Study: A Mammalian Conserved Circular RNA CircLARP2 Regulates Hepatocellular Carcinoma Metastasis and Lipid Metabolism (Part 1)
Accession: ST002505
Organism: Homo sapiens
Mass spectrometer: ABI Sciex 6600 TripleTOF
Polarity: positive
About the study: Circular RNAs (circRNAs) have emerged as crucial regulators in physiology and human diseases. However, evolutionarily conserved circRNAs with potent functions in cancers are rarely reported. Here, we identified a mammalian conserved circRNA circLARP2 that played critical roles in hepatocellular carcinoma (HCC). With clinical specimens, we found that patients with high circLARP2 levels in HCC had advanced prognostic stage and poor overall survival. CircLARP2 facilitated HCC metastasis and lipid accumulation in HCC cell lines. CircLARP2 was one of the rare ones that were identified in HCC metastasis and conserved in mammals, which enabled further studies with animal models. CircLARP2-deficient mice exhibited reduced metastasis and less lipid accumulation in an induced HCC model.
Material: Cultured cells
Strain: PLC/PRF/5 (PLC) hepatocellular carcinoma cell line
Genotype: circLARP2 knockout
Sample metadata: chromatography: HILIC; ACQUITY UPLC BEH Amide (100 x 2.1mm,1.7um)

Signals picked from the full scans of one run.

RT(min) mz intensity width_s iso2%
6.97 262.149 2.6e3 19 -
6.99 310.174 2.3e3 8 -
7.01 231.097 6.3e3 7 -
7.01 98.983 2.2e3 21 -
7.02 260.052 8.2e3 6 -
7.02 271.089 5.8e3 7 -
7.02 120.065 5.1e3 11 -
7.02 282.033 5.0e3 8 -
7.02 447.219 3.2e3 4 -
7.02 423.169 2.6e3 4 -
7.02 242.041 2.6e3 7 -
7.02 173.020 2.3e3 6 -
7.02 229.092 2.2e3 4 -
7.02 417.267 2.1e3 6 -
7.04 717.868 3.0e3 8 -
7.04 674.323 2.8e3 15 -
7.04 691.827 2.0e3 3 -
7.05 652.074 6.6e3 3 -
7.05 246.155 5.2e3 22 -
7.05 605.305 3.7e3 8 -
7.05 445.150 3.3e3 5 -
7.05 674.059 2.1e3 3 -
7.05 495.178 2.1e3 3 -
7.08 187.071 5.2e3 4 -
7.08 666.995 3.8e3 14 -
7.09 227.063 1.1e4 7 -
7.09 130.049 8.3e3 8 -
7.09 188.055 5.2e3 6 -
7.09 318.176 4.5e3 24 -
7.09 361.170 4.1e3 6 -
7.09 667.661 3.4e3 15 -
7.09 243.035 2.5e3 7 -
7.09 142.049 2.1e3 8 -
7.11 188.053 5.1e3 7 -
7.11 306.127 4.1e3 9 -
7.11 329.190 3.4e3 12 -
7.11 546.200 2.8e3 7 -
7.11 373.218 2.4e3 13 -
7.11 624.281 2.1e3 15 -
7.12 267.095 2.4e3 3 -
7.12 400.147 2.1e3 14 -
7.13 575.213 7.4e3 4 -
7.16 289.005 4.4e3 9 -
7.16 502.173 3.3e3 4 -
7.16 412.109 3.1e3 5 -
7.16 645.349 2.1e3 9 -
7.16 403.190 2.0e3 4 -
7.17 213.015 7.8e3 21 -
7.17 560.075 3.4e3 5 -
7.17 761.188 3.2e3 5 30
7.17 429.155 2.7e3 4 -
7.17 261.155 2.1e3 8 -
7.19 472.163 6.9e3 5 -
7.19 479.242 5.0e3 7 -
7.19 284.083 3.9e3 4 -
7.19 217.082 2.4e3 6 -
7.19 488.134 2.3e3 4 -
7.20 267.023 1.9e4 10 -
7.20 320.033 5.0e3 4 -
7.20 295.094 4.8e3 12 -
7.20 355.152 4.2e3 18 -
7.20 442.145 3.1e3 6 -
7.20 464.125 2.8e3 5 -
7.20 298.097 2.4e3 21 -
7.22 527.155 1.0e4 4 -
7.22 399.143 8.7e3 24 -
7.22 543.132 3.2e3 3 -
7.22 901.522 2.6e3 5 -
7.22 336.006 2.4e3 6 -
7.22 232.139 2.1e3 8 -
7.23 810.128 7.5e3 5 13
7.23 405.568 5.1e3 6 -
7.23 433.198 3.7e3 7 -
7.23 359.202 3.1e3 17 -
7.23 218.148 2.5e3 6 -
7.23 358.119 2.4e3 6 -
7.23 832.109 2.1e3 5 -
7.23 472.272 2.1e3 7 -
7.24 368.153 3.0e3 5 -
7.24 488.231 2.7e3 3 -
7.24 358.207 2.6e3 7 -
7.24 449.231 2.5e3 12 -
7.24 827.382 2.5e3 5 -
7.26 276.119 7.0e3 8 11
7.26 221.075 5.0e3 4 -
7.26 245.041 4.6e3 14 -
7.26 258.663 4.2e3 17 -
7.26 656.198 2.4e3 5 -
7.26 373.172 2.3e3 6 -
7.27 686.095 1.2e4 4 -
7.27 235.091 7.8e3 13 -
7.27 262.049 6.3e3 6 -
7.27 784.058 3.9e3 5 -
7.27 292.101 3.5e3 8 -
7.27 451.263 3.4e3 9 -
7.27 280.136 2.8e3 22 -
7.27 446.100 2.7e3 3 -
7.27 299.053 2.6e3 12 -
7.27 246.097 2.3e3 15 -
7.27 274.089 2.3e3 6 -
